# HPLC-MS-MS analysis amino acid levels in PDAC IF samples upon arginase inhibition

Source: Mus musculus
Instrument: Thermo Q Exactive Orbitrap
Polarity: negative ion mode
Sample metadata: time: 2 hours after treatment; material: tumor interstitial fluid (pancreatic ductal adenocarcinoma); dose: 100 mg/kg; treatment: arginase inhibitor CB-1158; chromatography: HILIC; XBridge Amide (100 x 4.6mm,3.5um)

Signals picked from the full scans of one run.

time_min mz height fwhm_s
0.11 153.8688 3.7e5 15
0.11 155.8658 2.3e5 15
0.11 191.8585 4.7e4 14
0.11 193.8542 2.5e4 18
0.13 209.9491 2.2e5 6
0.13 162.9400 1.4e5 12
0.13 130.9923 7.7e4 12
0.13 243.8994 4.5e4 6
0.13 61.0203 3.8e4 11
0.13 182.9301 3.5e4 11
0.13 225.9268 3.4e4 6
0.13 218.8767 3.1e4 7
0.18 134.8904 2.2e4 15
0.23 105.0193 5.2e4 21
0.23 114.9208 2.6e4 21
0.26 146.9084 3.5e4 37
0.29 60.0197 2.6e4 6
0.31 171.8317 2.5e5 54
0.31 162.8663 3.7e4 29
0.36 127.8974 1.4e5 37
0.36 223.7984 2.4e4 31
0.38 160.8421 4.1e5 6
0.38 114.9364 3.9e5 35
0.38 162.8393 3.8e5 6
0.38 232.9752 7.1e4 6
0.38 147.9468 3.0e4 38
0.38 214.8328 2.1e4 28
0.41 116.9344 1.8e5 38
0.44 134.8893 2.5e4 27
0.46 167.8369 4.0e5 54
0.46 158.8710 1.2e5 31
0.46 160.8685 1.0e5 31
0.46 173.8290 5.4e4 44
0.49 158.9392 6.8e5 29
0.49 169.8342 5.2e5 48
0.49 73.0296 4.7e5 9
0.56 114.9208 2.4e4 17
0.64 143.0361 2.8e4 35
0.64 134.8896 2.4e4 29
0.67 169.8777 6.4e4 60
0.69 73.0296 4.8e5 11
0.69 156.9977 6.9e4 32
0.74 105.0193 5.5e4 23
0.77 73.0296 4.8e5 20
0.77 114.9209 3.0e4 9
0.77 140.6681 3.0e4 31
0.77 141.3684 2.3e4 8
0.79 141.0119 6.7e4 29
0.79 330.9562 2.5e4 156
0.85 83.0254 3.8e5 26
0.87 272.8831 5.3e4 163
0.87 140.6693 1.9e4 23
0.95 89.0275 2.1e4 26
1.10 61.0201 4.3e4 18
1.13 236.9529 1.1e5 173
1.13 156.9844 4.4e4 57
1.13 119.0308 2.8e4 43
1.13 134.8896 2.6e4 126
1.13 192.9115 2.0e4 170
1.18 83.0254 3.9e5 17
1.18 156.9978 7.5e4 35
1.30 105.0193 5.3e4 38
1.30 65.0162 2.8e4 52
1.36 73.0296 4.8e5 20
1.36 156.9850 3.9e4 61
1.41 141.0115 5.8e4 52
1.46 114.9207 2.3e4 22
1.48 73.0296 4.9e5 9
1.48 83.0254 4.0e5 15
1.48 134.9002 2.0e4 23
1.54 328.9593 3.9e4 158
1.54 287.9115 3.8e4 161
1.56 156.9977 6.8e4 25
1.61 212.9285 2.8e4 169
1.61 119.0725 1.9e4 57
1.64 119.0306 2.7e4 52
1.69 73.0296 4.7e5 11
1.69 156.9847 3.7e4 17
1.69 140.6681 2.5e4 66
1.69 99.0086 1.9e4 25
1.72 61.0202 4.2e4 6
1.74 60.0198 3.2e4 35
1.74 119.0724 1.9e4 28
1.79 156.5812 1.9e4 66
1.82 105.0193 5.2e4 17
1.82 364.8898 2.6e4 156
1.84 141.3685 2.2e4 12
1.87 73.0296 4.9e5 11
1.89 141.0120 6.3e4 54
1.89 143.0364 1.9e4 25
1.95 252.9787 7.2e4 160
2.02 116.9726 6.5e5 99
2.02 83.0254 4.1e5 43
2.02 141.0124 7.1e4 15
2.02 141.3672 3.0e4 49
2.05 286.9120 2.2e5 163
2.05 175.0014 1.2e5 174
2.05 268.9014 3.4e4 164
2.05 143.0352 2.3e4 152
2.07 250.9817 1.8e5 161
